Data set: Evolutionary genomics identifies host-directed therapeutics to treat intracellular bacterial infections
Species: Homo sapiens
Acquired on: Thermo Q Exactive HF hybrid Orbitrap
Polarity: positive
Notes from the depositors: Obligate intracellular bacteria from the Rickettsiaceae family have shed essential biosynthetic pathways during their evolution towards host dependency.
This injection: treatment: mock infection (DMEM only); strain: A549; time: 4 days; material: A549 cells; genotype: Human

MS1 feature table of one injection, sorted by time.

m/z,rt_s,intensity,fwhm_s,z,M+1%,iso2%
182.9410,78,2.5e5,7,-,-,-
396.9026,78,2.3e6,4,-,-,-
240.1804,78,5.7e5,3,-,-,-
314.2171,78,5.6e5,2,-,-,-
491.3087,78,4.3e5,3,2,66,-
220.0824,78,3.5e5,2,-,-,-
209.1535,78,2.9e5,3,-,-,-
339.1365,78,8.6e5,2,-,-,-
316.1865,78,7.6e5,2,-,-,-
136.0216,78,6.9e5,14,-,-,-
235.0261,78,4.8e5,2,-,-,-
144.1018,78,4.6e5,2,-,-,-
61.0466,78,3.0e5,2,-,-,-
208.1694,78,2.9e5,2,-,-,-
312.0891,78,2.4e5,2,-,-,-
464.8901,79,2.7e6,3,1,16,11
179.1277,79,1.0e6,3,-,-,-
196.1547,79,4.9e5,3,-,-,-
295.9948,79,4.4e5,2,-,-,-
530.8819,79,4.2e5,2,-,-,-
214.0773,79,3.5e5,9,-,-,-
180.1746,79,3.5e5,2,-,-,-
202.1225,79,2.6e5,8,-,-,-
227.1641,79,2.5e5,3,-,-,-
291.9989,79,2.5e6,3,1,9,52
156.9859,79,6.4e5,3,-,-,-
317.1893,79,6.1e5,2,-,-,-
254.9682,79,3.8e5,2,-,-,-
248.9770,79,3.5e5,2,-,-,-
462.8946,79,3.4e5,2,1,45,-
209.9459,79,2.5e5,2,-,-,-
531.8813,79,2.4e5,2,-,-,-
165.0480,80,1.8e6,2,-,-,-
267.9962,80,8.9e5,2,1,14,39
187.1326,80,7.2e5,2,-,-,-
166.0497,80,7.0e5,2,-,-,-
387.2672,80,4.9e5,2,-,-,-
391.0102,80,4.7e5,2,-,-,-
200.1280,80,3.3e5,5,-,-,-
426.2696,80,3.3e5,2,-,-,-
306.1908,80,3.0e5,2,-,-,-
435.1396,80,3.0e5,3,-,-,-
394.9073,80,2.8e5,4,-,-,-
115.0946,80,2.7e6,1,1,14,-
117.1022,80,1.1e6,3,-,-,-
303.1732,80,7.3e5,3,-,-,-
214.1016,80,3.7e5,2,-,-,-
513.3222,80,3.6e5,2,2,85,-
307.1319,80,2.9e5,2,-,-,-
374.0828,81,1.2e6,2,-,-,-
74.0600,81,9.6e5,2,-,-,-
255.0425,81,8.9e5,2,-,-,-
115.0885,81,5.8e5,2,-,-,-
298.0734,81,4.9e5,2,-,-,-
128.1433,81,2.8e5,9,-,-,-
535.8370,81,2.7e5,2,-,-,-
231.1589,81,2.7e5,3,-,-,-
284.2065,81,1.0e6,2,-,-,-
417.2642,81,6.5e5,2,-,-,-
206.1022,81,3.9e5,3,-,-,-
96.0807,81,2.5e5,2,-,-,-
284.0578,82,2.3e6,1,-,-,-
90.0550,82,1.8e6,2,-,-,-
267.1800,82,1.6e6,2,-,-,-
162.0760,82,9.4e5,3,-,-,-
364.1964,82,9.3e5,2,-,-,-
450.2694,82,8.1e5,2,-,-,-
360.2127,82,6.3e5,2,-,-,-
213.1482,82,5.4e5,3,-,-,-
276.1441,82,5.0e5,2,-,-,-
514.3221,82,4.7e5,2,-,-,-
185.1170,82,4.6e5,2,-,-,-
234.1334,82,4.3e5,2,-,-,-
245.1383,82,3.3e5,2,-,-,-
275.1420,82,3.1e5,2,-,-,-
366.2122,82,3.1e5,1,-,-,-
352.1964,82,3.0e5,2,-,-,-
350.2171,82,2.7e5,2,-,-,-
198.1488,82,2.7e6,2,-,-,-
216.1593,82,2.7e6,2,-,-,-
129.1022,82,2.5e6,1,-,-,-
323.1057,82,1.4e6,2,-,-,-
296.1702,82,1.1e6,2,-,-,-
226.1648,82,1.1e6,1,-,-,-
238.1647,82,1.1e6,2,-,-,-
202.1436,82,1.0e6,2,-,-,-
184.1331,82,9.8e5,2,-,-,-
270.0421,82,9.5e5,2,-,-,-
247.1109,82,9.2e5,2,-,-,-
305.1525,82,8.9e5,2,-,-,-
97.0646,82,7.7e5,2,-,-,-
261.1264,82,7.5e5,2,-,-,-
86.0595,82,7.1e5,2,-,-,-
125.0961,82,6.9e5,2,-,-,-
226.1284,82,6.4e5,2,-,-,-
153.1273,82,6.4e5,2,-,-,-
135.1167,82,6.1e5,2,-,-,-
115.0753,82,5.6e5,2,-,-,-
167.1065,82,5.5e5,2,-,-,-
227.1275,82,5.5e5,2,-,-,-
320.1703,82,5.3e5,3,-,-,-
155.1065,82,5.3e5,2,-,-,-
252.1439,82,5.2e5,1,-,-,-
306.1546,82,5.1e5,2,-,-,-
142.0862,82,5.0e5,3,-,-,-
235.1175,82,4.8e5,2,-,-,-
101.0597,82,4.6e5,3,-,-,-
274.1647,82,4.5e5,2,-,-,-
91.0542,82,4.1e5,4,-,-,-
183.1016,82,3.7e5,3,-,-,-
348.2014,82,3.6e5,2,-,-,-
111.0804,82,3.5e5,2,-,-,-
169.1223,82,3.5e5,2,-,-,-
169.0858,82,3.4e5,2,-,-,-
262.1647,82,3.3e5,2,-,-,-
334.1858,82,3.1e5,1,-,-,-
181.1221,82,3.0e5,2,-,-,-
98.0601,82,2.7e5,2,-,-,-
109.1012,82,2.5e5,2,-,-,-
121.1011,82,2.3e5,2,-,-,-
281.0952,82,2.1e6,2,-,-,-
332.1813,82,1.9e6,2,-,-,-
288.1552,82,1.8e6,2,-,-,-
97.0396,82,1.5e6,2,-,-,-
174.1124,82,1.5e6,2,-,-,-
156.1018,82,1.5e6,2,-,-,-
165.1121,82,1.4e6,2,-,-,-
368.4248,82,1.3e6,2,-,-,-
247.1286,82,1.3e6,2,-,-,-
229.1182,82,1.3e6,2,-,-,-
314.1805,82,1.0e6,2,-,-,-
158.1175,82,1.0e6,2,-,-,-
458.2604,82,9.6e5,2,-,-,-
253.1644,82,9.1e5,2,-,-,-
126.0913,82,8.5e5,2,-,-,-
182.1386,82,7.7e5,2,-,-,-
153.0909,82,7.0e5,2,-,-,-
183.9849,82,6.4e5,3,-,-,-
124.1120,82,6.3e5,2,-,-,-
229.1544,82,6.3e5,2,-,-,-
335.2215,82,5.6e5,2,-,-,-
107.0855,82,5.1e5,2,-,-,-
132.0767,82,4.9e5,2,-,-,-
116.0818,82,4.7e5,2,-,-,-
359.1923,82,4.4e5,2,-,-,-
152.1069,82,4.2e5,2,-,-,-
154.0862,82,3.6e5,2,-,-,-
353.2317,82,3.6e5,2,-,-,-
139.0753,82,3.5e5,2,-,-,-
128.0706,82,3.2e5,3,-,-,-
141.0909,82,3.1e5,3,-,-,-
173.1284,82,3.0e5,2,-,-,-
446.2594,82,2.9e5,2,-,-,-
144.0654,82,2.5e5,4,-,-,-
177.1120,83,2.6e6,2,-,-,-
746.6047,83,2.3e6,2,1,49,-
788.6146,83,2.0e6,2,1,39,-
374.0652,83,1.9e6,2,-,-,-
608.3850,83,1.9e6,2,1,26,-
327.2010,83,1.7e6,2,-,-,-
334.1427,83,1.7e6,2,-,-,-
110.5217,83,1.6e6,4,-,-,-
744.5892,83,1.3e6,2,1,46,-
233.1127,83,1.2e6,2,-,-,-
260.1677,83,1.1e6,2,-,-,-
716.5580,83,1.1e6,2,1,40,-
652.4110,83,1.1e6,2,1,34,-
246.1520,83,1.0e6,2,-,-,-
784.5844,83,1.0e6,2,1,58,-
310.1031,83,9.6e5,2,-,-,-
320.1272,83,9.2e5,2,-,-,-
746.5681,83,8.1e5,2,1,68,-
478.9694,83,8.0e5,1,-,-,-
142.9616,83,6.9e5,3,-,-,-
756.5535,83,6.9e5,2,-,-,-
258.2791,83,6.8e5,2,-,-,-
371.2277,83,6.7e5,1,-,-,-
312.1037,83,6.6e5,2,-,-,-
308.9987,83,6.2e5,2,-,-,-
162.1124,83,5.3e5,2,-,-,-
120.0655,83,5.1e5,2,-,-,-
696.4371,83,5.0e5,1,-,-,-
373.2082,83,4.9e5,2,-,-,-
772.6199,83,4.8e5,2,-,-,-
251.1308,83,4.6e5,1,-,-,-
215.1026,83,4.4e5,1,-,-,-
279.1370,83,4.2e5,1,-,-,-
144.1018,83,4.2e5,2,-,-,-
782.5685,83,3.8e5,2,-,-,-
84.5078,83,3.7e5,2,-,-,-
140.1069,83,2.8e5,3,-,-,-
812.6134,83,2.6e5,2,-,-,-
89.0596,83,2.6e6,2,-,-,-
89.5067,83,2.5e6,4,-,-,-
200.9956,83,2.4e6,2,-,-,-
109.0224,83,1.8e6,3,-,-,-
379.2486,83,1.7e6,2,2,42,-
401.2618,83,1.5e6,2,2,40,-
720.5880,83,1.5e6,2,1,35,-
109.5216,83,1.4e6,2,-,-,-
